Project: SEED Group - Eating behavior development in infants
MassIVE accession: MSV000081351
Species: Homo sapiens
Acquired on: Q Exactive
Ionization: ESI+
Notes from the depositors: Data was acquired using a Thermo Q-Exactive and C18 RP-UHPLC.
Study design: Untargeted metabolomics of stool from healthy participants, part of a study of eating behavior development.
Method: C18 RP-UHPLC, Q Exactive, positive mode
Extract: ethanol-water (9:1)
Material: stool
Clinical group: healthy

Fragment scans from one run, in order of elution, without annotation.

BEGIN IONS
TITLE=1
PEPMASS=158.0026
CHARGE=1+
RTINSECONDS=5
55.9348 10
78.9971 10
97.0075 45
106.9918 47
125.0024 100
128.9505 12
135.9451 6
146.9611 7
END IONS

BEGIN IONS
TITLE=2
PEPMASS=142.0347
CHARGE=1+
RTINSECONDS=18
86.9926 4
100.0241 15
101.0082 13
105.0031 10
118.0347 5
119.0187 100
120.0195 8
123.0550 9
124.0242 4
128.0190 16
137.0293 24
142.0347 52
END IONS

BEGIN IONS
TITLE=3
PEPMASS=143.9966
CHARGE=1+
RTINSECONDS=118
84.9597 100
86.0964 6
99.0439 12
102.9701 24
120.0234 6
120.9806 11
END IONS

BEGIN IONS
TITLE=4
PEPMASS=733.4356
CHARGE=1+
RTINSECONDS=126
86.0964 21
164.1070 13
196.1328 8
210.1123 12
212.1275 5
230.1379 9
245.1853 14
277.1906 6
323.1959 100
324.1986 8
353.2068 14
371.2174 46
372.2221 4
389.2277 21
407.2385 22
END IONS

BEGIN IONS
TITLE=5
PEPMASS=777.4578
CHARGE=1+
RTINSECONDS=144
86.0964 19
164.1068 13
196.1329 7
210.1122 18
212.1279 5
230.1384 8
245.1855 12
277.1902 4
323.1959 100
324.1991 7
353.2067 15
371.2173 36
389.2278 19
407.2383 20
END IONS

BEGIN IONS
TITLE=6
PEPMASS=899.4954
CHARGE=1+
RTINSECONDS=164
81.0335 5
86.0964 21
164.1068 16
166.0862 4
194.1175 4
196.1330 9
212.1280 5
230.1384 13
244.0963 18
279.1695 16
357.1807 100
358.1831 8
387.1914 15
405.2017 57
406.2035 4
423.2122 26
441.2223 31
END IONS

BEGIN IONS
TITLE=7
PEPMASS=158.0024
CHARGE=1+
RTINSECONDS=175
78.9971 7
86.0964 4
97.0075 43
106.9918 40
125.0024 100
END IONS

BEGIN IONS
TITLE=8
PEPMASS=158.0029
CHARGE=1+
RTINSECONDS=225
78.9971 8
97.0076 44
106.9919 44
125.0024 100
END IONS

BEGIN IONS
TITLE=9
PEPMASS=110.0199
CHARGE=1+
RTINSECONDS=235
56.9652 12
60.0448 4
77.9988 8
79.0180 12
86.0064 4
87.0040 100
88.0231 10
96.0092 8
END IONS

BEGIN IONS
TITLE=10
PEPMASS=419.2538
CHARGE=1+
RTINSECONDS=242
72.0794 7
73.0270 4
86.0946 8
89.0578 10
114.0894 5
120.0787 16
133.0837 5
154.1222 5
226.1802 27
256.1694 4
260.1642 15
274.1797 46
306.1692 44
320.1853 100
321.1887 9
419.2544 28
END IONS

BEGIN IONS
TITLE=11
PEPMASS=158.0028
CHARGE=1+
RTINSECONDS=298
78.9971 8
97.0076 44
106.9919 42
125.0025 100
END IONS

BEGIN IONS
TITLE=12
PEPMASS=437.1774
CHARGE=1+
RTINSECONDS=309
373.1352 16
391.1462 100
392.1489 7
396.1521 4
409.1581 11
414.1632 16
432.1758 5
END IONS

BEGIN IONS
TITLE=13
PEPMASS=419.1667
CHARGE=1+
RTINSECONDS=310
337.1119 5
373.1354 41
391.1461 100
392.1493 7
409.1565 11
414.1620 6
END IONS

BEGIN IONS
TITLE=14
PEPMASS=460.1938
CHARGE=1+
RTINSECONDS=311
373.1352 18
391.1461 100
392.1492 7
396.1517 5
409.1564 9
414.1619 15
END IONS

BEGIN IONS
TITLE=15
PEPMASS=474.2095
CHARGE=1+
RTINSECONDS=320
131.0834 4
173.1324 8
351.1274 4
387.1511 33
405.1618 100
406.1649 7
410.1668 5
423.1722 8
428.1775 13
END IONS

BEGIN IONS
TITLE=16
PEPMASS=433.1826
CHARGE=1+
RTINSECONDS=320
137.0457 40
351.1276 7
369.1398 7
378.1455 11
387.1511 67
387.6527 11
388.1533 5
405.1616 100
406.1647 9
415.2700 9
423.1721 9
428.1775 5
END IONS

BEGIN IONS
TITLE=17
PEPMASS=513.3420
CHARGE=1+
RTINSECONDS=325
67.0545 58
69.0701 42
81.0700 100
93.0699 57
95.0855 97
101.0596 43
105.0699 43
107.0855 51
119.0854 54
121.0647 76
121.1010 51
131.0853 50
133.1012 53
135.0803 69
145.1010 46
149.0959 43
151.0753 48
159.1168 47
173.1326 46
183.1170 43
201.1272 48
219.1380 65
221.1536 49
263.1624 41
311.2001 44
329.2121 52
459.3123 42
495.3328 41
END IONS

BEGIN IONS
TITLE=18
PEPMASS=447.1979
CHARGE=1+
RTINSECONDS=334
95.0854 5
109.1011 5
121.1010 4
165.0908 5
249.1843 8
365.1432 6
383.1559 12
392.1628 5
401.1666 78
401.6681 5
402.1704 6
419.1771 100
420.1806 8
437.1872 11
END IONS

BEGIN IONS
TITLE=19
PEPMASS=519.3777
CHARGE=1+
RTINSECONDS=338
86.0947 15
89.0580 5
95.0837 4
132.0998 6
137.0438 6
274.2160 28
292.2264 100
293.2302 7
END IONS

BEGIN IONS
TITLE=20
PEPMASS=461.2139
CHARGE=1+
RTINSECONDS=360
81.0700 5
95.0854 4
165.0910 6
337.2368 5
379.1592 13
397.1712 14
406.1768 17
406.6794 8
415.1823 99
415.6837 7
416.1854 9
433.1928 100
434.1960 11
451.2034 9
END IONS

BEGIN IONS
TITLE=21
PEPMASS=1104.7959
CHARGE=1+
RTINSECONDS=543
89.0592 7
95.0854 5
171.1381 5
199.1689 31
227.2004 100
255.2313 29
283.2632 4
END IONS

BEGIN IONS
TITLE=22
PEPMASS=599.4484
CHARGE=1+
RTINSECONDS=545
287.1442 1
599.4479 100
END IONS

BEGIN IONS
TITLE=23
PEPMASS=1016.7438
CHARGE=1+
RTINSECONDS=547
199.1690 19
227.2005 100
228.2037 4
255.2315 17
END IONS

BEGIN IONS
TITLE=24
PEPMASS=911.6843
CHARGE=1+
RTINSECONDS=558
171.1378 100
172.1408 12
309.2778 46
310.2820 12
END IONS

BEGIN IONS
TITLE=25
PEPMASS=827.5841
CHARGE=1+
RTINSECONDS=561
59.0495 37
361.0826 8
432.0436 8
501.8485 7
827.5865 100
END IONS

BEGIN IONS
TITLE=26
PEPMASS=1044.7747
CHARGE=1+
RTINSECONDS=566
57.0703 4
89.0596 4
95.0854 4
199.1690 17
227.2004 100
228.2038 4
255.2314 95
256.2351 4
283.2624 14
END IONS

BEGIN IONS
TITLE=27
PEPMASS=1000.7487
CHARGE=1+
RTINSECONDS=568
57.0703 4
89.0596 4
199.1689 25
227.2004 100
228.2037 5
255.2314 92
256.2348 6
283.2623 23
END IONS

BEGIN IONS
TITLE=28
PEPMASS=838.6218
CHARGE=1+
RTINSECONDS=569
59.0495 14
117.0908 5
199.1692 14
227.2004 100
228.2033 6
255.2314 88
256.2349 6
283.2621 10
END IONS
